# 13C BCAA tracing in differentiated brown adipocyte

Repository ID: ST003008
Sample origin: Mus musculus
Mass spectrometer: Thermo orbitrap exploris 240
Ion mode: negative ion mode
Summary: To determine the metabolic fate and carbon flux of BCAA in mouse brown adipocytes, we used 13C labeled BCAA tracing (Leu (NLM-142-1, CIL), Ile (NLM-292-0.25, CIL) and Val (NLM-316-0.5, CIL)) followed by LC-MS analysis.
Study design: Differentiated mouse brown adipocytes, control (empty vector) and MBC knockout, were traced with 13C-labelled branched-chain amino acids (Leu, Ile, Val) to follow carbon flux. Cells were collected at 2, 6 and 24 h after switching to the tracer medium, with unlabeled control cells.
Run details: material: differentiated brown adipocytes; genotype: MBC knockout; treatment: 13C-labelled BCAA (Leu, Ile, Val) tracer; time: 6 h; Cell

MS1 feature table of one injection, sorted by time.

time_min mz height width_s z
7.68 352.0451 3.3e5 3 -
7.68 400.9709 2.6e5 3 -
7.68 153.9911 2.5e5 8 -
7.68 402.9865 2.3e5 3 -
7.68 253.0096 2.1e5 7 -
7.68 78.9590 2.1e5 7 -
7.68 303.0125 1.8e5 3 -
7.68 258.9861 1.7e5 3 -
7.68 312.8557 1.7e5 6 -
7.68 231.9685 6.9e4 4 -
7.70 341.0039 9.5e5 3 -
7.70 343.0196 8.3e5 3 -
7.70 112.9856 7.4e5 35 1
7.70 168.9908 7.3e5 4 -
7.70 248.9838 4.3e5 4 -
7.70 96.9696 4.3e5 5 -
7.70 101.0244 3.3e5 3 -
7.70 246.9681 3.3e5 4 -
7.70 338.9883 2.9e5 3 -
7.70 314.9655 2.8e5 6 -
7.70 760.0685 1.9e5 3 1
7.70 326.0050 1.9e5 3 -
7.70 154.9751 1.8e5 5 -
7.70 326.9613 1.6e5 3 -
7.70 305.0450 1.1e5 7 -
7.70 385.0126 1.1e5 2 -
7.70 856.0983 1.0e5 3 -
7.70 323.9893 9.8e4 3 -
7.70 782.0516 9.8e4 3 1
7.70 212.9626 9.3e4 4 -
7.70 326.9890 7.8e4 4 -
7.70 353.0293 7.8e4 3 -
7.70 313.9691 6.8e4 6 -
7.71 540.0536 7.4e5 3 1
7.71 226.9963 5.1e5 3 -
7.71 744.1055 5.0e5 3 1
7.71 535.0374 2.7e5 2 -
7.71 337.0350 2.3e5 4 -
7.71 834.1162 1.8e5 3 1
7.71 684.0841 1.2e5 3 1
7.71 424.0488 1.2e5 3 -
7.71 308.9784 1.1e5 4 -
7.72 236.9880 7.6e5 6 1
7.72 377.0656 2.9e5 4 -
7.72 235.9916 1.8e5 6 -
7.72 310.9941 1.1e5 3 -
7.72 232.9252 9.1e4 7 -
7.74 172.9579 6.5e5 3 -
7.74 132.0303 5.0e5 10 1
7.74 101.0244 3.6e5 76 -
7.74 179.0381 1.5e5 42 -
7.74 290.0996 9.6e4 4 -
7.74 335.0128 6.8e4 8 -
7.75 189.0517 5.7e5 3 1
7.75 138.9802 3.9e5 10 -
7.75 415.0621 3.8e5 3 -
7.75 497.0653 1.2e5 3 -
7.75 240.8708 1.0e5 9 -
7.76 220.9833 1.1e5 6 -
7.78 235.9536 1.0e6 6 -
7.78 172.9579 8.8e5 3 -
7.78 313.9311 3.2e5 4 -
7.78 278.0006 2.5e5 6 -
7.78 236.9530 1.9e5 7 1
7.78 208.9346 1.7e5 6 -
7.78 223.0200 1.6e5 7 -
7.78 232.9791 1.5e5 6 -
7.78 154.9474 1.2e5 6 -
7.78 196.9943 1.0e5 6 -
7.78 146.9660 9.7e4 5 -
7.78 173.9574 8.4e4 6 -
7.78 299.0064 8.1e4 7 -
7.78 283.0287 7.8e4 7 -
7.78 196.0744 7.6e4 10 -
7.78 210.9316 7.4e4 5 -
7.78 237.9501 7.3e4 4 -
7.78 181.0094 7.0e4 7 -
7.78 314.9307 6.3e4 4 -
7.79 323.0288 5.5e5 6 1
7.79 613.1402 2.5e5 3 1
7.79 154.0622 2.0e5 8 -
7.79 246.9812 9.6e4 6 -
7.79 305.0232 7.4e4 7 -
7.79 263.0126 7.4e4 5 -
7.79 484.0277 6.9e4 3 -
7.82 154.9751 3.9e5 3 -
7.82 314.0137 3.3e5 6 -
7.82 216.9575 2.9e5 6 -
7.82 288.9497 2.1e5 15 -
7.82 294.9350 2.0e5 7 -
7.82 621.0854 1.6e5 3 -
7.82 319.0437 1.2e5 5 -
7.82 301.0331 1.0e5 4 -
7.82 210.9723 8.9e4 26 -
7.82 401.0056 7.1e4 5 -
7.82 306.8571 7.0e4 6 -
7.82 300.0492 6.7e4 6 -
7.83 78.9590 9.3e5 3 -
7.83 155.0018 9.3e5 14 -
7.83 88.9880 8.6e5 6 1
7.83 96.9696 8.3e5 4 -
7.83 443.0461 7.1e5 3 -
7.83 96.9601 5.2e5 4 -
7.83 192.0180 4.7e5 3 -
7.83 566.1233 4.4e5 5 1
7.83 136.9645 3.6e5 7 -
7.83 288.0060 2.3e5 4 -
7.83 776.0840 2.1e5 2 -
7.83 174.9374 1.7e5 3 -
7.83 465.0281 1.6e5 4 -
7.83 307.9966 1.3e5 4 -
7.83 603.0749 1.1e5 2 -
7.83 238.9055 1.0e5 5 -
7.83 350.0155 9.9e4 3 -
7.83 120.9808 9.5e4 4 -
7.83 278.9677 9.4e4 5 -
7.83 312.8556 9.0e4 6 -
7.83 415.9899 9.0e4 3 -
7.83 247.9844 9.0e4 4 -
7.83 270.9254 7.8e4 4 -
7.83 315.0123 7.8e4 3 -
7.83 361.0662 7.4e4 7 -
7.83 228.9755 7.2e4 4 -
7.83 229.0119 7.2e4 12 -
7.83 351.9688 6.8e4 4 -
7.83 310.9940 6.6e4 3 -
7.83 211.0256 6.6e4 3 -
7.83 487.0101 6.3e4 4 -
7.85 205.0353 7.0e5 7 1
7.85 191.0197 4.0e5 7 1
7.85 118.9986 3.9e5 3 -
7.85 207.0421 3.6e5 7 -
7.85 314.9654 3.5e5 6 -
7.85 232.9524 2.3e5 4 -
7.85 378.9945 1.8e5 3 -
7.85 798.0660 1.7e5 3 -
7.85 303.0835 1.5e5 3 -
7.85 310.9299 1.2e5 5 -
7.85 312.9455 9.0e4 7 -
7.85 313.9691 8.4e4 6 -
7.85 166.9750 7.7e4 4 -
7.85 309.8560 7.6e4 6 -
7.85 310.8550 7.3e4 6 -
7.85 820.0476 6.7e4 3 -
7.85 329.9876 6.6e4 5 -
7.86 587.0300 3.0e5 6 1
7.86 347.0393 1.4e5 5 -
7.86 455.0473 1.2e5 4 -
7.86 396.0163 9.4e4 6 -
7.86 262.9532 8.3e4 6 -
7.86 181.9860 6.5e4 8 -
7.87 189.0405 1.0e5 5 -
7.87 129.0194 9.8e4 4 -
7.87 133.0161 9.6e4 5 -
7.87 297.0036 9.4e4 4 -
7.87 209.0091 7.8e4 4 -
7.89 445.0529 7.3e5 3 1
7.89 289.0679 7.1e5 3 -
7.89 236.0234 4.0e5 3 1
7.89 467.0351 1.5e5 2 -
7.89 271.0573 1.4e5 4 -
7.90 260.0412 1.1e5 3 -
7.92 175.0248 2.4e5 3 -
7.93 359.0638 5.2e5 4 1
7.93 441.0672 1.4e5 5 -
7.93 237.9502 8.4e4 13 -
7.94 168.9909 8.0e4 5 -
7.94 406.0504 6.6e4 3 -
7.96 247.9900 7.2e4 14 -
7.97 677.1131 7.3e4 4 -
7.99 354.0608 7.9e5 4 1
7.99 376.0428 2.0e5 4 -
7.99 398.0249 9.7e4 4 -
7.99 563.1832 8.3e4 8 1
7.99 503.1618 6.8e4 8 -
8.00 588.0753 1.3e5 3 -
8.00 210.9316 9.6e4 26 -
8.01 313.9311 5.3e5 11 -
8.01 278.0006 2.9e5 12 -
8.01 146.9660 1.2e5 11 -
8.01 181.0094 7.6e4 22 -
8.01 263.0126 7.2e4 28 -
8.01 143.9914 6.6e4 22 -
8.03 232.9247 1.2e5 26 -
8.03 246.9812 1.2e5 21 -
8.03 305.0233 9.0e4 32 -
8.03 174.9548 8.5e4 25 -
8.03 580.0589 7.8e4 4 -
8.04 426.0219 4.5e5 7 1
8.04 259.0225 1.7e5 5 -
8.04 448.0039 9.9e4 6 -
8.06 208.9346 2.3e5 27 -
8.06 677.1131 1.2e5 4 -
8.07 117.0194 3.9e5 5 1
8.07 166.9751 2.4e5 5 -
8.07 161.0091 2.0e5 5 1
8.07 322.0448 8.3e4 5 -
8.08 244.9524 1.1e5 4 -
8.10 155.0018 9.5e5 17 -
8.10 205.0354 7.1e5 30 1
